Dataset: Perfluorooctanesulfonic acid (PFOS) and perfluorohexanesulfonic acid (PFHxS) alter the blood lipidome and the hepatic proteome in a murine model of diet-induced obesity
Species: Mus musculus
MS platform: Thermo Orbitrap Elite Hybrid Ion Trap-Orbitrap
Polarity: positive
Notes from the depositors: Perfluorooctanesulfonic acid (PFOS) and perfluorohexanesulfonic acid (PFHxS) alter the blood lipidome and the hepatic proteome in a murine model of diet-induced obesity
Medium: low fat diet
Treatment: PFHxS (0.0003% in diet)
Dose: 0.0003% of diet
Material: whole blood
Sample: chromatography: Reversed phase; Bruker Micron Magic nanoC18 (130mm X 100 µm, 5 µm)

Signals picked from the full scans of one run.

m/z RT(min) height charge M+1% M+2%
725.163 50.66 1.4e6 1 54 39
462.147 50.66 5.6e5 1 26 17
786.599 50.66 5.0e5 1 48 13
521.118 50.66 2.0e5 1 34 26
1077.260 50.66 1.6e5 1 105 73
797.160 50.66 1.4e5 1 60 36
734.568 50.66 1.1e5 1 48 11
1146.324 50.66 1.0e5 1 108 104
653.124 50.66 1.0e5 1 54 34
746.604 50.66 9.5e4 1 44 -
759.572 50.66 9.2e4 - - -
1072.305 50.66 8.5e4 1 104 78
784.584 50.66 7.8e4 1 62 -
730.574 50.66 6.6e4 1 46 -
746.568 50.66 6.6e4 - - -
732.552 50.66 6.4e4 1 49 -
765.155 50.66 6.4e4 1 61 41
801.160 50.66 6.3e4 1 73 43
754.615 50.66 5.6e4 1 25 -
760.200 50.66 5.4e4 1 67 27
841.153 50.66 5.3e4 1 56 43
754.573 50.66 4.5e4 1 58 -
772.584 50.66 4.5e4 1 48 -
790.557 50.66 4.4e4 1 44 -
718.573 50.66 4.3e4 - - -
720.589 50.66 4.2e4 1 41 -
763.593 50.66 4.1e4 - - -
523.133 50.66 4.1e4 - - -
790.246 50.66 3.5e4 1 69 36
1220.344 50.66 3.0e4 1 111 94
767.134 50.66 3.0e4 1 49 -
762.180 50.66 2.8e4 - - -
463.132 50.66 2.7e4 - - -
686.182 50.66 2.6e4 - - -
786.131 50.66 2.4e4 - - -
788.541 50.66 2.4e4 - - -
1021.236 50.66 2.4e4 - - -
810.600 50.66 2.4e4 - - -
794.567 50.66 2.4e4 - - -
795.220 50.66 2.3e4 - - -
